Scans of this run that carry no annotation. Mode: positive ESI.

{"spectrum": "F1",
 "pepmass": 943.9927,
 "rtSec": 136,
 "mz": [190.878, 258.910, 395.472, 543.564, 554.825, 557.838, 625.915, 690.905, 743.879, 778.940, 780.685, 940.542, 942.091, 943.992],
 "height": [3, 3, 5, 3, 2, 2, 10, 3, 2, 2, 2, 2, 2, 100]}

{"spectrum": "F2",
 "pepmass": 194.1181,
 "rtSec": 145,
 "mz": [107.047, 112.030, 113.938, 134.992, 135.042, 135.165, 136.052, 148.992, 156.000, 157.086, 174.997, 178.965, 184.077, 194.120],
 "height": [3, 3, 4, 4, 43, 4, 5, 4, 5, 4, 5, 3, 5, 100]}

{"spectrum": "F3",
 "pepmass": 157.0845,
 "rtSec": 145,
 "mz": [81.068, 83.049, 97.064, 98.974, 104.015, 111.971, 116.940, 116.979, 129.029, 135.034, 140.948, 146.963, 148.940, 157.084],
 "height": [8, 9, 10, 6, 10, 8, 8, 6, 13, 10, 11, 6, 8, 100]}

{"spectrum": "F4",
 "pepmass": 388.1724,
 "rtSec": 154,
 "mz": [75.064, 84.044, 97.027, 116.070, 126.055, 127.056, 138.051, 168.109, 212.127, 230.137, 307.167, 337.179, 355.187, 373.202],
 "height": [6, 40, 5, 11, 100, 6, 7, 6, 6, 22, 12, 7, 29, 16]}

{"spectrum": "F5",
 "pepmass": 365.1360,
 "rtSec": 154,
 "mz": [112.989, 130.063, 132.079, 146.058, 171.118, 188.073, 202.103, 229.096, 263.802, 275.139, 276.127, 276.151, 332.116, 365.137],
 "height": [7, 11, 8, 16, 9, 8, 7, 7, 8, 8, 13, 8, 9, 100]}

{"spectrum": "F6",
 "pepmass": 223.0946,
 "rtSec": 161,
 "mz": [97.066, 105.033, 115.037, 119.050, 119.087, 132.044, 134.061, 147.033, 159.972, 161.059, 165.044, 173.012, 183.139, 209.019],
 "height": [55, 60, 51, 96, 49, 55, 49, 51, 99, 49, 59, 52, 55, 100]}

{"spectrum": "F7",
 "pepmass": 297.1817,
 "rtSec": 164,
 "mz": [102.091, 123.089, 123.118, 133.096, 143.094, 166.086, 193.137, 202.107, 215.033, 228.124, 250.157, 279.172, 295.188, 297.183],
 "height": [14, 7, 12, 6, 7, 7, 35, 8, 6, 7, 6, 38, 9, 100]}

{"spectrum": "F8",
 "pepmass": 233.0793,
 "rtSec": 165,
 "mz": [79.054, 91.051, 96.070, 111.042, 131.001, 137.102, 141.022, 166.059, 172.133, 181.035, 186.154, 192.138, 231.215, 233.078],
 "height": [17, 14, 12, 11, 13, 12, 18, 11, 12, 12, 19, 11, 11, 100]}

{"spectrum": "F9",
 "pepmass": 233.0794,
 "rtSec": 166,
 "mz": [121.066, 131.089, 131.933, 138.056, 145.066, 146.103, 157.071, 174.067, 181.048, 189.052, 198.167, 214.144, 219.075, 233.081],
 "height": [33, 16, 18, 16, 16, 21, 30, 19, 16, 16, 16, 25, 16, 100]}

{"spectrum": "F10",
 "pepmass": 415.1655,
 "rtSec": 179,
 "mz": [153.023, 165.023, 171.031, 183.031, 189.043, 191.037, 201.043, 209.050, 227.060, 245.070, 263.082, 264.090, 281.092, 415.166],
 "height": [25, 8, 26, 8, 14, 8, 6, 32, 56, 83, 100, 8, 11, 78]}

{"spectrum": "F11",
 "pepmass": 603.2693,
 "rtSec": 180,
 "mz": [123.042, 153.018, 209.050, 227.061, 228.060, 245.072, 246.076, 263.082, 281.097, 415.094, 415.165, 416.170, 433.180, 499.719],
 "height": [5, 5, 15, 27, 5, 56, 6, 47, 5, 6, 100, 25, 5, 4]}

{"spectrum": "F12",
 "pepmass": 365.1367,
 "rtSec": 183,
 "mz": [83.049, 100.073, 126.056, 133.077, 149.017, 191.065, 195.116, 203.108, 247.064, 247.089, 309.169, 324.223, 363.234, 365.138],
 "height": [8, 8, 10, 9, 10, 10, 8, 8, 10, 9, 8, 8, 8, 100]}

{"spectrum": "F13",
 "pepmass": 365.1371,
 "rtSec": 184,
 "mz": [107.080, 123.006, 160.099, 194.032, 231.103, 251.120, 265.096, 291.160, 309.161, 329.197, 348.255, 349.246, 363.218, 365.141],
 "height": [8, 8, 9, 9, 8, 14, 8, 14, 16, 9, 8, 10, 12, 100]}

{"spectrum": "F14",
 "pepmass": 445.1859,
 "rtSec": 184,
 "mz": [120.082, 123.044, 139.041, 147.046, 151.040, 167.068, 215.056, 233.079, 234.086, 275.124, 285.077, 293.144, 303.088, 409.155],
 "height": [6, 20, 10, 6, 39, 6, 6, 100, 8, 14, 7, 14, 11, 7]}

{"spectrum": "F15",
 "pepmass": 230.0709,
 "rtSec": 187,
 "mz": [105.033, 106.037, 145.019, 147.984, 149.063, 150.063, 165.993, 179.003, 197.015, 207.060, 211.066, 215.024, 225.067, 230.069],
 "height": [100, 54, 9, 11, 69, 78, 8, 20, 31, 17, 8, 14, 14, 20]}

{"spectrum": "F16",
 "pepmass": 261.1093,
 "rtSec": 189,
 "mz": [95.014, 113.058, 123.118, 124.038, 130.954, 144.050, 164.074, 177.127, 196.135, 199.102, 218.084, 225.147, 243.122, 255.107],
 "height": [78, 92, 88, 94, 82, 88, 92, 88, 98, 82, 98, 98, 100, 88]}

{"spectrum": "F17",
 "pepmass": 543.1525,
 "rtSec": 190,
 "mz": [89.057, 133.088, 144.078, 233.081, 234.090, 333.065, 334.069, 335.063, 337.109, 353.995, 498.496, 507.500],
 "height": [2, 3, 4, 34, 3, 100, 15, 11, 14, 2, 3, 5]}

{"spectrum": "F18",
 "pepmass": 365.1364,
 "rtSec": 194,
 "mz": [144.077, 158.053, 163.141, 197.081, 233.052, 235.151, 243.098, 247.064, 260.203, 267.135, 290.135, 363.028, 363.271, 365.137],
 "height": [4, 5, 4, 4, 6, 4, 6, 4, 5, 5, 6, 6, 5, 100]}

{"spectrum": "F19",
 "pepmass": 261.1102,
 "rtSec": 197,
 "mz": [77.009, 104.058, 134.063, 139.075, 149.016, 183.141, 200.101, 211.072, 222.166, 233.097, 237.064, 243.184, 246.084, 261.113],
 "height": [11, 12, 11, 11, 15, 12, 11, 11, 14, 14, 13, 16, 13, 100]}

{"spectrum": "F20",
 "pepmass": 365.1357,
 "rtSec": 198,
 "mz": [87.045, 181.076, 196.099, 225.116, 258.024, 267.124, 305.226, 307.159, 312.128, 313.223, 344.223, 349.248, 363.180, 365.136],
 "height": [5, 5, 5, 9, 5, 5, 5, 5, 6, 8, 7, 7, 7, 100]}

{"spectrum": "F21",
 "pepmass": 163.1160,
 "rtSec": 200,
 "mz": [75.028, 79.021, 95.049, 103.058, 105.034, 106.032, 109.072, 127.096, 128.054, 133.056, 144.111, 145.103, 149.065, 163.115],
 "height": [9, 7, 7, 6, 51, 7, 12, 15, 10, 14, 8, 8, 9, 100]}

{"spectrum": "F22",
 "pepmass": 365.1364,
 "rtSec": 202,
 "mz": [84.080, 145.053, 153.019, 212.958, 233.059, 243.088, 247.085, 291.162, 340.697, 346.063, 347.164, 347.236, 363.175, 365.137],
 "height": [5, 7, 5, 5, 5, 6, 11, 6, 5, 6, 5, 5, 11, 100]}

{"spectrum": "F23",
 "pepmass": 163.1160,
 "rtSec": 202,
 "mz": [75.025, 86.003, 91.046, 93.037, 99.063, 105.036, 127.094, 137.014, 137.057, 139.043, 139.083, 145.103, 149.066, 163.115],
 "height": [35, 18, 17, 15, 14, 33, 79, 22, 34, 16, 15, 34, 16, 100]}

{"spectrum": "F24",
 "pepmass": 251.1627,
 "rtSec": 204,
 "mz": [81.068, 107.084, 120.090, 123.085, 127.035, 128.990, 131.002, 147.986, 164.105, 232.123, 233.156, 234.158, 248.030, 251.163],
 "height": [5, 8, 5, 5, 5, 6, 5, 5, 5, 5, 8, 6, 5, 100]}

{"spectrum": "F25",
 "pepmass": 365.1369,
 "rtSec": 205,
 "mz": [107.071, 119.084, 131.005, 196.146, 197.036, 200.986, 208.060, 230.157, 243.099, 249.029, 251.036, 275.027, 363.175, 365.137],
 "height": [6, 8, 7, 7, 6, 6, 6, 6, 6, 9, 7, 9, 6, 100]}

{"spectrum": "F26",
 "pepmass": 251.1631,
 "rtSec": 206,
 "mz": [84.878, 91.052, 98.986, 118.056, 143.112, 153.053, 160.068, 161.960, 175.002, 181.042, 182.057, 198.019, 206.982, 251.162],
 "height": [14, 11, 13, 9, 10, 11, 14, 9, 9, 13, 12, 14, 11, 100]}

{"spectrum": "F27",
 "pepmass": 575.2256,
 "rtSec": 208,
 "mz": [150.125, 177.117, 200.169, 213.134, 233.072, 261.107, 262.116, 286.920, 337.103, 338.109, 365.134, 417.855, 443.191, 496.696],
 "height": [5, 7, 5, 5, 5, 38, 8, 6, 100, 16, 14, 5, 5, 5]}

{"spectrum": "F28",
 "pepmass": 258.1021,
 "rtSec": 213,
 "mz": [105.034, 106.036, 117.091, 145.070, 160.992, 163.076, 164.080, 179.002, 197.013, 197.084, 206.088, 209.070, 215.024, 258.103],
 "height": [74, 15, 30, 9, 21, 100, 80, 32, 27, 24, 18, 8, 39, 18]}

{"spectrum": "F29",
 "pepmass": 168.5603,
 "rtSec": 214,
 "mz": [81.034, 89.059, 96.998, 105.034, 112.998, 115.005, 131.002, 133.020, 145.018, 148.050, 149.011, 157.095, 160.988, 166.056],
 "height": [4, 5, 5, 100, 4, 7, 7, 10, 4, 5, 6, 4, 6, 15]}

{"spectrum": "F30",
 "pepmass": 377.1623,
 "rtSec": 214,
 "mz": [105.034, 154.075, 160.991, 179.002, 191.059, 197.012, 197.083, 206.089, 215.023, 258.102, 259.105, 260.098, 295.086, 313.095],
 "height": [7, 3, 13, 10, 3, 11, 12, 6, 11, 100, 5, 2, 4, 4]}

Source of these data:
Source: Homo sapiens
Mass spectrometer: maXis
Material: stool
Extract: 90% ethanol
Clinical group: rotavirus vaccine responder
Cesarean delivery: No
Treatment: antibiotic use: <6 months
Title: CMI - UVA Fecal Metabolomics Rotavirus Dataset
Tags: CMI, GNPS, Fecal, Metabolomics
MassIVE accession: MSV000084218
